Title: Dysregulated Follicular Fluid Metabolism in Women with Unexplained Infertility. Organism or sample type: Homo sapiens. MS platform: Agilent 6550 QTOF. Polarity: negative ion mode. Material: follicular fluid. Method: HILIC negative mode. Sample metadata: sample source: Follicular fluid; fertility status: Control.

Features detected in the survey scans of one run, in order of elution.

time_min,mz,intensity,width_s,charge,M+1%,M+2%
20.41,116.036,5.9e2,12,-,-,-
20.41,156.954,5.0e2,24,-,-,-
20.41,140.918,5.0e2,36,-,-,-
20.41,261.846,4.3e2,28,-,-,-
20.41,299.951,3.8e2,8,-,-,-
20.41,150.980,3.4e2,4,-,-,-
20.41,202.913,3.3e2,10,-,-,-
20.43,229.871,8.8e2,11,-,-,-
20.43,198.915,8.6e2,9,-,-,-
20.43,104.927,6.1e2,26,-,-,-
20.43,206.840,5.8e2,12,-,-,-
20.43,172.890,5.5e2,26,-,-,-
20.44,232.835,8.6e2,19,-,-,-
20.44,311.880,7.5e2,18,-,-,-
20.44,152.975,6.5e2,8,-,-,-
20.44,280.919,5.9e2,25,-,-,-
20.44,318.854,5.7e2,27,-,-,-
20.44,196.944,5.2e2,34,-,-,-
20.44,130.888,4.6e2,47,-,-,-
20.46,208.997,5.6e2,17,-,-,-
20.46,248.904,4.4e2,13,-,-,-
20.46,137.898,3.8e2,23,-,-,-
20.46,247.845,3.5e2,10,-,-,-
20.48,184.948,6.8e2,32,-,-,-
20.48,292.837,4.7e2,11,-,-,-
20.48,182.954,4.6e2,7,-,-,-
20.48,252.854,4.1e2,7,-,-,-
20.48,186.938,2.7e2,7,-,-,-
20.49,198.889,7.8e2,20,-,-,-
20.49,136.911,7.6e2,8,-,-,-
20.49,128.889,5.2e2,9,-,-,-
20.49,267.848,4.8e2,6,-,-,-
20.49,202.916,4.5e2,22,-,-,-
20.49,161.875,4.5e2,8,-,-,-
20.49,254.780,4.3e2,21,-,-,-
20.49,176.044,3.0e2,12,-,-,-
20.51,179.839,8.0e2,12,-,-,-
20.51,253.827,3.7e2,30,-,-,-
20.51,247.040,3.6e2,9,-,-,-
20.51,278.818,3.6e2,6,-,-,-
20.53,146.901,6.1e2,18,-,-,-
20.53,234.833,5.8e2,34,-,-,-
20.53,416.609,4.8e2,29,-,-,-
20.54,225.896,9.0e2,24,-,-,-
20.54,265.843,8.9e2,12,-,-,-
20.54,231.866,5.9e2,20,-,-,-
20.54,255.232,5.1e2,40,-,-,-
20.54,116.050,4.7e2,9,-,-,-
20.58,279.858,7.5e2,9,-,-,-
20.58,276.822,5.1e2,26,-,-,-
20.58,281.850,4.4e2,19,-,-,-
20.58,158.891,4.1e2,7,-,-,-
20.60,187.873,9.0e2,101,-,-,-
20.60,279.856,8.7e2,21,-,-,-
20.60,114.990,4.7e2,9,-,-,-
20.60,259.022,4.7e2,67,-,-,-
20.60,152.904,4.2e2,6,-,-,-
20.60,308.825,4.1e2,10,-,-,-
20.60,196.942,3.4e2,6,-,-,-
20.60,289.885,2.4e2,6,-,-,-
20.61,188.893,7.3e2,68,-,-,-
20.61,208.916,6.7e2,12,-,-,-
20.61,182.900,5.2e2,15,-,-,-
20.61,611.144,4.8e2,23,-,-,-
20.61,294.833,4.1e2,11,-,-,-
20.61,365.053,3.8e2,8,-,-,-
20.61,296.833,3.7e2,9,-,-,-
20.61,249.848,3.1e2,19,-,-,-
20.63,116.035,8.0e2,9,-,-,-
20.63,180.862,7.8e2,32,-,-,-
20.63,160.898,6.1e2,11,-,-,-
20.63,203.082,5.6e2,49,-,-,-
20.63,261.810,5.2e2,8,-,-,-
20.63,305.813,3.0e2,4,-,-,-
20.65,190.890,7.6e2,21,-,-,-
20.65,101.925,4.9e2,40,-,-,-
20.65,163.941,4.9e2,16,-,-,-
20.65,159.876,4.0e2,6,-,-,-
20.66,263.836,6.8e2,13,-,-,-
20.66,187.871,6.4e2,16,-,-,-
20.66,165.902,5.9e2,18,-,-,-
20.66,343.071,3.5e2,12,-,-,-
20.68,176.823,8.5e2,16,-,-,-
20.68,230.842,7.5e2,7,-,-,-
20.68,173.830,7.1e2,102,-,-,-
20.68,143.867,6.6e2,5,-,-,-
20.68,234.830,5.5e2,21,-,-,-
20.68,114.937,4.8e2,40,-,-,-
20.68,320.849,4.5e2,30,-,-,-
20.68,117.934,4.3e2,17,-,-,-
20.68,116.995,3.3e2,13,-,-,-
20.70,317.098,5.0e2,82,-,-,-
20.70,224.837,4.7e2,7,-,-,-
20.70,147.029,4.2e2,12,-,-,-
20.70,256.955,3.9e2,13,-,-,-
20.71,120.937,7.2e2,50,-,-,-
20.71,200.921,6.3e2,18,-,-,-
20.71,189.871,4.8e2,38,-,-,-
20.71,134.988,4.1e2,8,-,-,-
20.71,203.839,3.6e2,25,-,-,-
20.71,209.999,3.5e2,12,-,-,-
20.73,165.841,6.6e2,57,-,-,-
20.73,256.777,5.3e2,7,-,-,-
20.73,150.948,4.8e2,20,-,-,-
20.73,272.839,4.5e2,7,-,-,-
20.73,280.918,4.2e2,16,-,-,-
20.73,281.854,4.1e2,9,-,-,-
20.73,203.054,4.0e2,19,-,-,-
20.73,170.943,3.6e2,7,-,-,-
20.73,288.948,3.1e2,10,-,-,-
20.75,263.845,8.6e2,6,-,-,-
20.75,278.920,6.0e2,70,-,-,-
20.75,190.860,5.6e2,18,-,-,-
20.75,315.832,5.3e2,59,-,-,-
20.75,206.839,4.4e2,10,-,-,-
20.75,182.954,4.0e2,23,-,-,-
20.78,232.834,9.6e2,69,-,-,-
20.78,220.810,6.8e2,33,-,-,-
20.78,311.883,4.2e2,8,-,-,-
20.80,228.850,7.9e2,11,-,-,-
20.80,230.956,7.9e2,28,-,-,-
20.80,143.886,7.6e2,59,-,-,-
20.80,163.002,4.3e2,7,-,-,-
20.80,254.991,3.9e2,9,-,-,-
20.80,182.898,3.8e2,12,-,-,-
20.80,216.964,3.2e2,12,-,-,-
20.80,299.954,3.0e2,9,-,-,-
20.80,317.833,2.9e2,10,-,-,-
20.82,148.948,7.2e2,99,-,-,-
20.82,182.860,5.7e2,19,-,-,-
20.82,310.819,5.1e2,6,-,-,-
20.82,256.956,4.3e2,7,-,-,-
20.82,275.873,4.2e2,11,-,-,-
20.82,298.978,3.9e2,11,-,-,-
20.82,337.910,3.6e2,9,-,-,-
20.83,152.979,9.8e2,27,-,-,-
20.83,208.866,8.4e2,31,-,-,-
20.83,116.049,4.9e2,11,-,-,-
20.83,226.929,4.8e2,10,-,-,-
20.83,102.948,4.5e2,16,-,-,-
20.83,292.790,3.4e2,9,-,-,-
20.83,316.825,3.4e2,9,-,-,-
20.83,373.898,2.6e2,4,-,-,-
20.85,176.960,6.1e2,7,-,-,-
20.85,247.848,6.0e2,9,-,-,-
20.85,634.090,5.5e2,20,-,-,-
20.85,268.871,5.1e2,7,-,-,-
20.85,267.846,4.4e2,25,-,-,-
20.85,294.882,4.1e2,5,-,-,-
20.85,254.781,3.7e2,6,-,-,-
20.85,189.000,3.5e2,10,-,-,-
20.87,193.860,6.1e2,65,-,-,-
20.87,138.914,4.6e2,13,-,-,-
20.87,210.950,4.5e2,12,-,-,-
20.88,311.881,6.2e2,66,-,-,-
20.90,158.926,6.2e2,11,-,-,-
20.90,336.899,6.0e2,14,-,-,-
20.90,222.806,4.6e2,15,-,-,-
20.90,298.979,4.5e2,34,-,-,-
20.92,190.893,7.6e2,17,-,-,-
20.92,217.849,6.8e2,13,-,-,-
20.92,144.901,6.2e2,10,-,-,-
20.92,202.802,6.0e2,34,-,-,-
20.92,200.886,4.8e2,7,-,-,-
20.92,319.816,3.9e2,11,-,-,-
20.92,254.986,3.3e2,11,-,-,-
20.93,128.880,5.0e2,13,-,-,-
20.93,313.874,4.8e2,26,-,-,-
20.93,148.898,4.7e2,69,-,-,-
20.93,248.906,4.5e2,10,-,-,-
20.93,150.946,4.4e2,17,-,-,-
20.93,304.911,4.3e2,16,-,-,-
20.93,292.836,4.0e2,23,-,-,-
20.93,238.873,3.9e2,9,-,-,-
20.97,275.877,6.5e2,10,-,-,-
20.97,112.939,5.7e2,40,-,-,-
20.97,163.941,4.2e2,8,-,-,-
20.97,249.847,3.9e2,13,-,-,-
20.97,335.929,3.8e2,21,-,-,-
20.99,138.919,5.2e2,15,-,-,-
20.99,294.835,4.8e2,13,-,-,-
20.99,554.122,4.5e2,36,-,-,-
20.99,200.854,4.5e2,19,-,-,-
20.99,182.862,4.4e2,6,-,-,-
20.99,261.812,3.9e2,9,-,-,-
20.99,170.945,3.8e2,9,-,-,-
20.99,203.844,3.6e2,9,-,-,-
20.99,134.988,3.4e2,6,-,-,-
21.00,263.841,8.5e2,10,-,-,-
21.00,160.902,6.1e2,5,-,-,-
21.00,154.974,6.0e2,49,-,-,-
21.00,204.887,5.5e2,25,-,-,-
21.00,172.889,5.4e2,34,-,-,-
21.00,256.773,5.0e2,15,-,-,-
21.00,162.895,4.3e2,11,-,-,-
21.00,127.003,3.8e2,16,-,-,-
21.02,228.848,8.3e2,13,-,-,-
21.02,100.913,5.7e2,17,-,-,-
21.02,294.884,5.2e2,20,-,-,-
21.02,201.103,2.7e2,10,-,-,-
21.04,185.877,7.8e2,91,-,-,-
21.04,198.890,7.7e2,8,-,-,-
21.04,151.919,6.7e2,35,-,-,-
21.04,225.829,5.7e2,37,-,-,-
21.04,102.910,5.2e2,48,-,-,-
21.04,202.918,4.2e2,13,-,-,-
21.05,230.841,9.2e2,31,-,-,-
21.05,116.928,7.2e2,95,-,-,-
21.05,175.959,5.2e2,18,-,-,-
21.05,196.894,5.1e2,10,-,-,-
21.05,114.988,3.9e2,15,-,-,-
21.05,288.951,3.9e2,10,-,-,-
21.05,123.902,3.3e2,9,-,-,-
21.05,411.582,3.0e2,7,-,-,-
21.07,272.841,4.7e2,21,-,-,-
21.07,611.144,3.4e2,10,-,-,-
21.09,184.948,7.0e2,23,-,-,-
21.09,278.915,5.2e2,7,-,-,-
21.09,655.067,2.7e2,10,-,-,-
21.10,362.049,6.5e2,25,-,-,-
21.10,200.919,5.6e2,17,-,-,-
21.10,231.865,5.6e2,26,-,-,-
21.10,259.021,5.3e2,14,-,-,-
21.10,315.835,4.9e2,8,-,-,-
21.10,176.960,4.5e2,8,-,-,-
21.10,150.982,4.1e2,40,-,-,-
21.10,365.051,3.8e2,9,-,-,-
21.12,255.233,8.4e2,32,-,-,-
21.12,283.264,6.6e2,46,-,-,-
21.12,138.912,5.3e2,5,-,-,-
21.12,279.855,5.0e2,10,-,-,-
21.12,206.938,4.3e2,10,-,-,-
21.12,210.949,4.1e2,5,-,-,-
21.12,121.030,3.8e2,6,-,-,-
21.14,143.865,9.0e2,58,-,-,-
21.14,208.864,6.2e2,7,-,-,-
21.14,308.820,4.5e2,9,-,-,-
21.17,222.840,8.5e2,16,-,-,-
21.17,161.926,7.5e2,10,-,-,-
21.17,242.947,6.4e2,23,-,-,-
21.17,254.987,4.5e2,11,-,-,-
21.19,338.906,6.8e2,81,-,-,-
21.19,208.916,5.4e2,21,-,-,-
21.19,303.051,5.4e2,36,-,-,-
21.19,146.023,4.0e2,6,-,-,-
21.21,104.909,6.1e2,41,-,-,-
21.21,316.876,6.0e2,91,-,-,-
21.21,315.837,5.4e2,7,-,-,-
21.21,192.868,5.1e2,11,-,-,-
21.21,140.917,4.4e2,32,-,-,-
21.21,238.879,4.4e2,14,-,-,-
21.21,248.908,4.2e2,8,-,-,-
21.21,228.961,3.8e2,24,-,-,-
21.22,225.893,4.8e2,6,-,-,-
21.22,137.899,4.8e2,25,-,-,-
21.22,136.931,4.2e2,9,-,-,-
21.22,411.590,3.6e2,7,-,-,-
21.22,247.037,3.1e2,9,-,-,-
21.24,310.880,8.0e2,28,-,-,-
21.24,114.988,5.3e2,53,-,-,-
21.24,161.945,4.9e2,20,-,-,-
21.26,136.911,7.9e2,29,-,-,-
21.26,158.927,7.3e2,11,-,-,-
21.26,222.843,6.9e2,6,-,-,-
21.26,146.961,6.7e2,32,-,-,-
21.26,102.949,5.8e2,54,-,-,-
21.26,181.839,5.0e2,8,-,-,-
21.26,112.940,4.6e2,6,-,-,-
21.26,144.968,3.6e2,6,-,-,-
21.27,112.985,9.6e2,14,-,-,-
21.27,198.919,9.4e2,7,-,-,-
21.27,165.902,7.5e2,32,-,-,-
21.27,164.956,7.3e2,14,-,-,-
21.27,158.890,4.9e2,8,-,-,-
21.27,238.875,4.6e2,12,-,-,-
21.27,123.008,3.6e2,7,-,-,-
21.29,146.901,6.0e2,59,-,-,-
21.29,248.905,4.3e2,21,-,-,-
21.29,101.940,3.8e2,20,-,-,-
21.29,216.963,3.6e2,6,-,-,-
21.31,180.922,5.0e2,7,-,-,-
21.31,310.821,4.8e2,32,-,-,-
21.31,138.918,4.7e2,10,-,-,-
21.31,100.914,4.2e2,10,-,-,-
21.32,247.852,5.9e2,25,-,-,-
21.32,256.777,4.3e2,19,-,-,-
21.32,224.840,3.5e2,20,-,-,-
21.34,256.821,6.8e2,36,-,-,-
21.34,194.946,6.6e2,129,-,-,-
21.34,234.830,5.1e2,14,-,-,-
21.37,179.840,9.6e2,50,-,-,-
21.37,279.857,6.1e2,16,-,-,-
21.37,158.949,5.9e2,10,-,-,-
21.37,160.976,5.7e2,7,-,-,-
21.37,204.888,5.0e2,11,-,-,-
21.37,200.852,4.3e2,21,-,-,-
21.37,343.994,3.9e2,7,-,-,-
21.37,126.999,3.5e2,6,-,-,-
21.39,265.826,7.4e2,14,-,-,-
21.39,128.892,5.9e2,7,-,-,-
21.39,313.880,5.4e2,14,-,-,-
21.39,150.981,5.0e2,18,-,-,-
21.39,272.837,5.0e2,16,-,-,-
21.39,182.898,4.7e2,15,-,-,-
21.41,178.865,5.8e2,20,-,-,-
21.41,292.840,5.0e2,11,-,-,-
21.41,254.990,3.4e2,6,-,-,-
21.42,206.937,6.4e2,19,-,-,-
21.42,250.855,5.5e2,4,-,-,-
21.42,276.822,4.8e2,16,-,-,-
21.42,114.938,4.1e2,12,-,-,-
21.42,163.001,4.0e2,25,-,-,-
21.44,208.917,6.8e2,10,-,-,-
21.44,258.815,3.4e2,12,-,-,-
21.46,190.858,7.2e2,30,-,-,-
21.46,222.844,6.5e2,26,-,-,-
21.46,192.881,4.5e2,10,-,-,-
21.46,104.925,3.8e2,14,-,-,-
21.46,267.846,3.7e2,8,-,-,-
21.47,161.947,5.9e2,47,-,-,-
21.47,190.892,5.7e2,14,-,-,-
21.47,274.827,5.7e2,31,-,-,-
21.47,316.824,4.8e2,5,-,-,-
21.47,112.939,4.4e2,27,-,-,-
21.47,117.932,3.7e2,14,-,-,-
21.49,160.900,7.3e2,15,-,-,-
21.49,151.920,4.7e2,12,-,-,-
21.49,208.933,4.5e2,16,-,-,-
21.51,154.974,8.7e2,15,-,-,-
21.51,258.819,7.1e2,13,-,-,-
21.51,100.912,4.4e2,17,-,-,-
21.51,121.029,4.2e2,24,-,-,-
21.51,208.995,4.0e2,10,-,-,-
21.52,184.946,5.4e2,12,-,-,-
21.52,128.878,4.5e2,9,-,-,-
21.52,371.905,3.2e2,16,-,-,-
21.56,200.920,6.5e2,42,-,-,-
21.56,161.944,5.1e2,9,-,-,-
21.56,163.942,4.6e2,28,-,-,-
21.56,138.919,4.1e2,9,-,-,-
21.56,133.013,4.0e2,10,-,-,-
21.56,140.918,3.7e2,16,-,-,-
21.56,316.829,3.3e2,11,-,-,-
21.58,184.949,5.7e2,11,-,-,-
21.58,206.971,5.7e2,20,-,-,-
21.58,182.859,5.4e2,59,-,-,-
21.58,247.849,4.8e2,7,-,-,-
21.58,151.915,4.6e2,5,-,-,-
21.58,611.144,3.5e2,7,-,-,-
21.58,337.906,3.1e2,12,-,-,-
21.59,216.899,7.3e2,6,-,-,-
21.59,158.895,6.3e2,23,-,-,-
21.59,634.087,4.6e2,36,-,-,-
21.59,172.958,4.5e2,12,-,-,-
21.59,175.959,4.2e2,10,-,-,-
21.59,238.880,4.1e2,20,-,-,-
21.59,202.915,4.0e2,13,-,-,-
21.59,218.910,4.0e2,7,-,-,-
21.59,196.943,3.6e2,27,-,-,-
21.59,134.989,3.4e2,9,-,-,-
21.61,362.048,8.2e2,78,-,-,-
21.61,265.846,8.1e2,16,-,-,-
21.61,253.827,4.8e2,7,-,-,-
21.61,268.866,3.1e2,11,-,-,-
21.61,150.859,3.1e2,5,-,-,-
21.63,150.946,5.9e2,19,-,-,-
21.63,126.881,4.9e2,74,-,-,-
21.63,176.961,3.7e2,12,-,-,-
21.63,264.842,3.3e2,11,-,-,-
21.64,208.921,5.3e2,10,-,-,-
21.64,203.083,4.4e2,25,-,-,-
21.66,164.956,7.0e2,5,-,-,-
21.66,224.839,3.2e2,11,-,-,-
21.68,170.945,6.2e2,28,-,-,-
21.68,138.916,5.8e2,22,-,-,-
21.68,170.987,5.6e2,12,-,-,-
21.68,254.990,3.5e2,23,-,-,-
21.68,137.898,3.4e2,18,-,-,-
21.68,208.986,3.3e2,4,-,-,-
21.69,279.855,7.7e2,16,-,-,-
21.69,304.914,6.0e2,62,-,-,-
21.69,234.831,5.3e2,13,-,-,-
21.69,181.837,5.1e2,36,-,-,-
21.71,230.954,6.0e2,24,-,-,-
21.71,161.923,5.0e2,15,-,-,-
21.71,256.776,4.7e2,23,-,-,-
21.71,259.022,4.4e2,19,-,-,-
21.71,313.876,4.3e2,16,-,-,-
21.71,102.909,4.3e2,38,-,-,-
21.71,218.809,4.1e2,18,-,-,-
21.71,150.982,4.1e2,13,-,-,-
21.73,158.926,8.8e2,8,-,-,-
21.73,208.917,6.1e2,11,-,-,-
21.73,190.857,5.4e2,9,-,-,-
21.73,261.848,3.8e2,12,-,-,-
21.76,225.897,6.3e2,32,-,-,-
21.76,138.912,4.0e2,7,-,-,-
21.76,611.143,3.1e2,6,-,-,-
21.78,143.863,6.9e2,26,-,-,-
21.78,417.643,5.1e2,78,-,-,-
